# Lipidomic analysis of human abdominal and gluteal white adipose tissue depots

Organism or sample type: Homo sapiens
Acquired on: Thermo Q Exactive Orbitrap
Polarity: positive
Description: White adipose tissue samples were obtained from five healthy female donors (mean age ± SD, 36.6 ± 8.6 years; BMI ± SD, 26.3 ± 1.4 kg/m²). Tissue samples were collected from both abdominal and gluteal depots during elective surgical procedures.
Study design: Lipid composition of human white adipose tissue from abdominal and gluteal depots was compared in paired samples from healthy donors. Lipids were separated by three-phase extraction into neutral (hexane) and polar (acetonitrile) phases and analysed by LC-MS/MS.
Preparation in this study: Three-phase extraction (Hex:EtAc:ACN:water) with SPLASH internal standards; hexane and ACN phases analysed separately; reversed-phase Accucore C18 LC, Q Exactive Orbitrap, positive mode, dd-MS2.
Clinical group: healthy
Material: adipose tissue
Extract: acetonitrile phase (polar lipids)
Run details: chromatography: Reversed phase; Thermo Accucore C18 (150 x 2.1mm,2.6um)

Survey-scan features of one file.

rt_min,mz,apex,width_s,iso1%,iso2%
14.60,787.5447,2.5e5,11,-,-
14.60,765.5581,2.4e5,11,-,-
14.60,806.6503,1.8e5,11,-,-
14.60,312.2536,6.7e4,336,-,-
14.64,784.6685,2.4e5,13,-,-
14.64,874.6563,6.5e4,11,-,-
14.69,960.7385,1.1e5,11,-,-
14.69,453.3993,5.6e4,16,-,-
14.73,878.7027,1.0e5,24,-,-
14.73,1130.2973,8.2e4,24,-,-
14.77,516.3917,5.1e4,21,-,-
14.82,1070.3314,4.1e5,14,96,96
14.82,470.3338,5.2e4,40,-,-
14.87,1136.8064,1.9e5,14,-,-
14.87,615.9595,5.4e4,24,-,-
14.87,592.5433,5.1e4,24,-,-
14.91,848.7715,6.1e4,40,-,-
14.91,640.8359,6.0e4,105,-,-
14.91,823.7584,5.4e4,19,-,-
14.91,688.5228,4.9e4,19,-,-
14.91,278.8940,4.6e4,19,-,-
14.96,409.2727,5.5e4,89,-,-
15.00,350.9880,7.2e4,32,-,-
15.00,563.8231,5.0e4,22,-,-
15.05,758.6077,1.5e5,19,49,-
15.05,854.7017,7.9e4,22,-,-
15.05,791.6919,6.4e4,14,-,-
15.05,432.3332,6.2e4,51,-,-
15.09,638.6576,5.1e5,16,42,-
15.09,631.5554,1.2e5,11,-,-
15.09,833.7124,6.7e4,13,-,-
15.09,640.5890,6.5e4,11,-,-
15.09,812.6724,6.1e4,16,-,-
15.09,255.1962,5.6e4,29,-,-
15.14,891.6564,1.3e5,24,-,-
15.14,662.5433,6.3e4,13,-,-
15.14,959.6431,6.1e4,16,-,-
15.14,356.3896,5.1e4,62,-,-
15.18,502.4115,5.7e4,40,-,-
15.18,340.3946,4.7e4,21,-,-
15.23,614.5739,7.8e4,13,-,-
15.23,867.7852,6.8e4,92,-,-
15.23,516.3915,5.5e4,35,-,-
15.27,619.5290,2.0e5,16,48,-
15.27,385.8739,5.9e4,145,-,-
15.27,293.1740,5.4e4,54,-,-
15.32,974.7527,2.0e5,11,-,-
15.32,317.8863,7.2e4,181,-,-
15.32,307.1906,4.9e4,32,-,-
15.32,470.3338,4.6e4,27,-,-
15.36,648.6307,1.2e5,21,-,-
15.36,841.7211,9.0e4,35,-,-
15.36,505.3913,5.3e4,51,-,-
15.41,713.5709,1.3e5,21,-,-
15.41,408.9194,7.1e4,702,-,-
15.45,708.6154,1.5e5,27,45,-
15.45,593.9459,5.0e4,19,-,-
15.49,479.1076,4.8e4,13,-,-
15.54,682.6001,2.9e5,16,44,-
15.54,687.5553,1.9e5,16,-,-
15.54,537.5732,1.7e5,14,-,-
15.54,710.6307,5.9e4,22,-,-
15.54,285.2988,5.2e4,62,-,-
15.54,637.9719,4.9e4,41,-,-
15.68,1145.3515,3.2e5,11,92,-
15.68,1144.3506,2.8e5,11,-,-
15.68,439.1514,1.2e5,922,-,-
15.68,372.1671,6.0e4,145,-,-
15.72,787.5399,3.6e5,14,50,-
15.72,782.5849,3.5e5,14,49,-
15.72,656.5838,2.2e5,81,48,-
15.72,661.5397,1.5e5,19,-,-
15.72,615.9588,5.9e4,30,-,-
15.72,475.3112,5.6e4,138,-,-
15.72,724.9682,5.5e4,99,-,-
15.72,328.2574,5.0e4,30,-,-
15.77,692.6569,9.0e4,11,-,-
15.77,973.6585,7.0e4,16,-,-
15.77,563.8230,6.0e4,35,-,-
15.81,905.6703,1.7e5,24,59,-
15.81,622.6150,1.2e5,11,-,-
15.81,644.5971,1.0e5,11,-,-
15.81,481.2852,4.5e4,24,-,-
15.81,627.2385,4.3e4,33,-,-
15.86,307.1906,4.6e4,24,-,-
15.90,812.7013,1.0e5,19,-,-
15.90,746.5661,5.0e4,24,-,-
15.90,415.1066,4.9e4,21,-,-
15.99,427.2465,5.7e4,91,-,-
15.99,562.8192,4.7e4,11,-,-
16.04,299.2224,6.1e4,89,-,-
16.04,283.2270,4.6e4,11,-,-
16.08,476.3088,5.4e4,46,-,-
16.08,659.5160,5.3e4,19,-,-
16.08,593.9455,4.9e4,32,-,-
16.13,829.7180,4.6e5,45,58,15
16.17,851.6981,5.2e4,11,-,-
16.17,478.1797,4.9e4,35,-,-
16.22,721.6123,2.6e5,11,-,-
16.22,1008.3109,2.4e5,11,86,89
16.22,514.8768,9.2e4,834,-,-
16.22,862.7521,6.5e4,51,-,-
16.22,300.2176,6.1e4,97,-,-
16.22,557.4464,5.9e4,161,-,-
16.22,294.2413,5.8e4,89,-,-
16.22,366.1095,5.0e4,27,-,-
16.26,272.9451,1.2e5,487,-,-
16.26,409.2726,6.8e4,11,-,-
16.26,532.8832,6.3e4,100,-,-
16.26,432.3331,6.3e4,126,-,-
16.26,298.2464,6.3e4,78,-,-
16.26,725.4705,5.5e4,27,-,-
16.26,269.1755,4.5e4,51,-,-
16.31,672.5270,5.1e4,16,-,-
16.31,527.4055,5.1e4,46,-,-
16.35,270.3163,5.6e4,89,-,-
16.35,362.2910,4.8e4,35,-,-
16.40,878.8175,6.5e4,97,-,-
16.40,505.3912,4.8e4,13,-,-
16.44,363.1726,4.5e4,21,-,-
16.49,684.6152,1.7e5,40,41,-
16.49,684.8048,4.9e4,45,-,-
16.49,670.5636,4.8e4,21,-,-
16.53,741.6028,1.7e5,24,40,-
16.53,689.5707,1.2e5,35,-,-
16.57,736.6469,2.0e5,24,48,-
16.57,576.5370,4.8e4,16,-,-
16.62,710.6309,1.8e5,40,51,-
16.62,715.5867,1.4e5,38,54,-
16.62,374.0639,6.6e4,178,-,-
16.62,457.2748,5.9e4,145,-,-
16.62,571.9329,5.8e4,19,-,-
16.62,575.1269,5.6e4,19,-,-
16.62,476.3090,4.8e4,16,-,-
16.66,647.5604,1.5e5,16,-,-
16.66,538.5404,4.8e4,13,-,-
16.75,767.6182,9.0e4,30,-,-
16.80,762.6625,9.6e4,35,-,-
16.84,698.6298,6.0e4,38,-,-
16.84,264.9291,4.9e4,24,-,-
16.93,516.3918,5.9e4,73,-,-
16.98,565.6040,2.0e5,13,-,-
16.98,578.3751,6.7e4,38,-,-
16.98,582.8641,4.9e4,45,-,-
17.02,270.2150,6.3e4,236,-,-
17.02,255.9787,5.6e4,70,-,-
17.02,470.3337,5.4e4,91,-,-
17.02,575.8483,5.3e4,35,-,-
17.02,562.8191,4.6e4,22,-,-
17.07,1082.3292,4.4e5,11,104,94
17.07,737.5744,2.5e5,11,-,-
17.07,1056.3912,2.2e5,11,-,-
17.07,732.6179,1.7e5,13,-,-
17.07,650.6458,1.2e5,11,-,-
17.07,493.1233,1.2e5,795,-,-
17.07,1041.2700,9.9e4,11,-,-
17.07,729.6015,5.9e4,24,-,-
17.07,502.4114,5.8e4,48,-,-
17.07,839.7530,5.4e4,89,-,-
17.11,1054.1810,1.8e5,11,-,-
17.11,378.9013,9.7e4,845,-,-
17.11,355.0704,9.6e4,11,-,-
17.11,724.6463,7.5e4,32,-,-
17.11,333.3353,4.8e4,24,-,-
17.15,358.1512,7.3e4,805,-,-
17.15,287.2224,6.2e4,129,-,-
17.20,744.6547,1.1e5,11,-,-
17.20,659.5156,5.5e4,78,-,-
17.24,411.1199,8.1e4,737,-,-
17.24,773.5475,5.5e4,19,-,-
17.24,409.2727,5.0e4,59,-,-
17.24,300.2175,4.5e4,40,-,-
17.29,372.1671,5.3e4,16,-,-
17.29,526.3624,4.8e4,22,-,-
17.29,575.1263,4.8e4,19,-,-
17.38,601.4724,5.0e4,19,-,-
17.42,895.7402,5.4e4,32,-,-
17.51,790.6937,2.8e5,37,50,19
17.56,738.6624,2.5e5,27,48,-
17.56,795.6493,2.2e5,35,52,-
17.56,852.7998,5.7e4,40,-,-
17.56,670.5634,4.5e4,21,-,-
17.56,325.2011,4.3e4,16,-,-
17.60,743.6177,2.1e5,29,51,-
17.60,712.6464,1.9e5,27,49,-
17.60,717.6020,1.7e5,24,46,-
17.60,818.7194,5.9e4,13,-,-
17.60,582.8635,4.0e4,16,-,-
17.65,764.6780,3.3e5,32,49,20
17.65,769.6334,2.6e5,35,51,-
17.65,821.6648,1.9e5,29,-,-
17.65,319.2253,4.7e4,29,-,-
17.69,553.4611,6.2e4,309,-,-
17.74,842.7262,1.6e5,32,-,-
17.78,847.6799,1.2e5,27,54,-
17.78,885.6744,1.1e5,11,-,-
17.78,890.7827,9.1e4,247,-,-
17.78,822.6687,9.0e4,24,-,-
17.78,475.3110,6.5e4,201,-,-
17.82,878.7466,1.0e5,37,-,-
17.82,880.7594,1.0e5,27,-,-
17.82,839.7533,6.6e4,107,-,-
17.82,453.1670,6.1e4,161,-,-
17.82,356.3895,5.8e4,137,-,-
17.87,1156.3484,5.6e5,11,106,-
17.87,365.1063,3.3e5,766,-,-
17.87,1129.4485,2.9e5,13,97,-
17.87,1130.4186,2.2e5,8,-,-
17.87,1129.1887,2.2e5,13,-,-
17.87,343.1322,1.8e5,960,-,-
17.87,425.1355,1.6e5,915,-,-
17.87,873.6947,1.3e5,13,-,-
17.87,385.1791,1.2e5,941,-,-
17.87,868.7418,1.1e5,19,-,-
17.87,731.6173,8.6e4,27,-,-
17.87,726.6622,8.3e4,37,-,-
17.87,464.8955,8.3e4,777,-,-
17.87,355.0703,8.2e4,11,-,-
17.87,843.7304,7.8e4,24,-,-
17.87,578.3752,7.3e4,75,-,-
17.87,896.7977,6.9e4,37,-,-
17.87,825.7751,6.4e4,56,-,-
17.87,270.3161,6.3e4,37,-,-
17.87,532.8832,6.3e4,123,-,-
17.87,479.1075,6.2e4,137,-,-
17.87,516.3921,6.0e4,80,-,-
17.87,415.1067,5.6e4,48,-,-
17.87,601.5244,5.6e4,206,-,-
17.87,402.8253,5.4e4,21,-,-
17.87,845.8013,5.3e4,80,-,-
17.87,494.8313,5.3e4,67,-,-
17.87,834.2413,5.3e4,21,-,-
17.91,357.1478,3.5e5,965,-,-
17.91,371.1635,2.6e5,976,-,-
17.91,474.3802,7.8e4,1100,-,-
17.91,502.4112,6.6e4,40,-,-
17.91,687.2030,6.2e4,70,-,-
17.91,575.8489,6.1e4,83,-,-
17.91,483.3430,6.1e4,62,-,-
17.91,341.2330,5.9e4,263,-,-
17.91,298.2463,5.7e4,62,-,-
17.91,267.1586,5.6e4,94,-,-
17.91,374.0639,5.6e4,64,-,-
17.91,271.1897,5.5e4,123,-,-
17.96,541.4517,5.6e4,153,-,-
17.96,255.9787,5.5e4,54,-,-
18.00,752.6776,1.2e5,35,-,-
18.00,300.2177,7.1e4,48,-,-
18.05,295.2126,5.7e4,75,-,-
18.09,895.7610,5.3e4,32,-,-
18.09,582.8637,5.2e4,16,-,-
18.09,698.5939,4.8e4,22,-,-
18.14,833.2435,5.2e4,19,-,-
18.22,757.6330,1.1e5,37,-,-
18.22,659.5155,5.5e4,11,-,-
18.22,619.3533,4.8e4,13,-,-
18.27,372.0669,5.6e4,24,-,-
18.27,359.2056,4.7e4,22,-,-
18.27,874.6991,4.5e4,16,-,-
18.32,916.7655,1.9e5,11,-,-
18.32,778.6939,1.3e5,38,-,-
18.32,783.6495,1.1e5,35,62,-
18.36,476.3308,5.8e4,30,-,-
18.36,406.9540,4.4e4,27,-,-
18.40,804.7099,8.2e4,30,-,-
18.40,809.6659,7.2e4,24,-,-
18.40,575.1267,4.7e4,32,-,-
18.45,927.7290,6.8e4,24,-,-
18.45,688.5229,6.1e4,70,-,-
18.45,878.7460,5.6e4,32,-,-
18.45,502.4114,4.4e4,30,-,-
18.50,261.0776,4.8e4,22,-,-
18.54,813.6395,1.1e5,30,68,-
18.54,356.3894,5.2e4,11,-,-
18.54,319.2256,4.9e4,21,-,-
18.54,550.4184,4.7e4,56,-,-
18.58,766.6936,5.7e5,27,51,-
18.58,865.6702,1.3e5,27,65,-
18.58,773.5477,4.6e4,24,-,-
18.63,771.6490,4.8e5,24,58,17
18.63,839.6542,1.4e5,30,80,-
18.63,787.6236,6.6e4,16,-,-
18.63,531.4096,5.3e4,46,-,-
18.72,372.1671,5.5e4,80,-,-
18.72,578.0409,5.5e4,35,-,-
18.76,875.7122,4.8e5,21,61,18
18.76,740.6780,3.0e5,19,49,-
18.76,745.6332,2.6e5,19,43,-
18.76,891.6860,1.1e5,32,60,-
18.76,922.7727,6.5e4,30,-,-
18.76,255.1962,4.8e4,19,-,-
18.76,638.3098,4.6e4,30,-,-
18.81,953.2762,4.7e5,8,85,-
18.81,488.9571,4.9e4,32,-,-
18.81,635.8812,4.6e4,16,-,-
18.85,825.7750,5.4e4,48,-,-
18.85,372.0669,5.2e4,51,-,-
18.85,356.3894,5.1e4,24,-,-
18.85,601.4731,4.8e4,13,-,-
18.85,313.0979,4.5e4,51,-,-
18.90,896.7705,4.9e5,21,62,23
18.90,329.3615,4.6e4,19,-,-
18.90,335.2213,4.2e4,19,-,-
18.94,901.7276,4.3e5,21,60,17
18.94,917.7016,1.1e5,19,-,-
18.99,894.7556,1.1e5,13,-,-
18.99,899.7128,1.1e5,13,-,-
18.99,408.2310,4.9e4,32,-,-
19.03,754.6934,1.8e5,38,58,-
19.03,759.6488,1.4e5,38,-,-
19.03,531.4098,5.5e4,19,-,-
19.08,858.7575,6.4e4,30,-,-
19.08,374.0640,4.9e4,21,-,-
19.12,781.7124,1.5e5,38,-,-
19.12,920.7730,1.2e5,16,-,-
19.12,925.7282,1.1e5,13,55,-
19.12,426.2193,5.0e4,16,-,-
19.12,371.8856,4.5e4,70,-,-
19.16,459.3033,6.2e4,328,-,-
19.16,454.8667,5.3e4,30,-,-
19.16,333.3354,4.8e4,35,-,-
19.16,481.2855,4.6e4,40,-,-
19.21,1142.3713,3.1e5,11,113,-
19.21,837.6957,1.4e5,35,52,-
19.21,832.7410,1.4e5,46,69,-
19.21,880.7617,5.7e4,22,-,-
19.21,497.8322,5.2e4,27,-,-
19.21,264.9290,4.9e4,40,-,-
19.21,406.9539,4.8e4,40,-,-
19.21,679.3687,4.4e4,24,-,-
19.26,811.6811,2.3e5,40,-,-
19.26,588.5536,4.8e4,19,-,-
19.26,687.2025,4.8e4,13,-,-
19.30,989.7862,3.4e5,11,130,-
19.30,863.7132,7.1e4,24,-,-
19.30,255.9787,4.8e4,32,-,-
19.34,760.6521,7.2e4,32,-,-
19.39,785.6647,2.3e5,40,54,-
19.39,341.2329,5.6e4,24,-,-
19.39,427.2465,5.6e4,94,-,-
19.44,780.7092,2.7e5,43,-,-
19.44,812.6843,1.2e5,40,-,-
19.44,356.3895,5.3e4,11,-,-
19.44,830.8091,4.9e4,16,-,-
19.48,806.7252,3.0e5,43,55,-
19.48,927.7431,1.6e5,24,65,-
19.48,746.5652,4.6e4,24,-,-
19.52,922.7880,1.9e5,21,71,63
19.52,374.0639,4.8e4,11,-,-
19.57,295.2126,5.8e4,64,-,-
19.57,409.2727,5.0e4,43,-,-
19.61,893.7008,5.7e5,29,60,24
19.61,894.8109,5.6e4,35,-,-
19.61,432.9194,5.5e4,72,-,-
19.66,841.6691,4.1e5,24,54,24
19.66,457.2759,6.4e4,132,-,-
19.66,298.2463,5.6e4,72,-,-
19.66,282.2798,4.9e4,35,-,-
19.70,601.5241,7.4e4,40,-,-
19.70,839.7538,6.2e4,43,-,-
19.75,919.7164,3.9e5,19,68,26
19.75,1026.7946,2.9e5,11,152,-
19.75,815.6542,2.1e5,19,63,-
19.75,926.8191,1.5e5,19,-,-
19.75,683.6018,1.5e5,16,-,-
19.75,728.6599,1.2e5,11,-,-
19.75,721.5546,1.2e5,13,-,-
19.75,439.3160,5.9e4,86,-,-
19.75,270.2149,5.5e4,85,-,-
19.75,773.5477,4.7e4,32,-,-
19.79,787.8430,9.8e4,712,-,-
19.79,635.8810,7.7e4,153,-,-
19.79,561.1109,7.5e4,721,-,-
19.79,476.3307,6.4e4,88,-,-
19.79,802.6895,6.3e4,19,-,-
19.79,566.5716,6.1e4,56,-,-
19.79,470.3337,5.8e4,51,-,-
19.79,407.2835,5.8e4,35,-,-
19.79,504.3211,5.6e4,32,-,-
19.79,699.5971,5.4e4,35,-,-
19.83,570.4381,6.0e4,40,-,-
19.83,358.8547,5.6e4,27,-,-
19.83,575.8487,5.3e4,72,-,-
19.83,261.0774,5.2e4,19,-,-
19.88,852.7987,6.4e4,70,-,-
19.88,363.2941,4.4e4,19,-,-
19.92,948.8039,1.1e5,11,-,-
19.92,953.7586,1.0e5,11,77,-
19.92,356.3893,6.3e4,16,-,-
19.92,698.5943,6.1e4,86,-,-
19.92,400.8284,5.2e4,48,-,-
19.92,974.8156,4.9e4,40,-,-
19.97,571.4292,7.9e4,19,-,-
19.97,752.7920,4.9e4,29,-,-
20.01,497.8324,5.6e4,29,-,-
20.01,687.2030,5.2e4,48,-,-
20.06,289.1781,4.8e4,35,-,-
20.10,922.7879,3.0e5,13,55,-
20.10,927.7437,2.5e5,16,72,-
20.15,834.7562,4.9e5,32,63,-
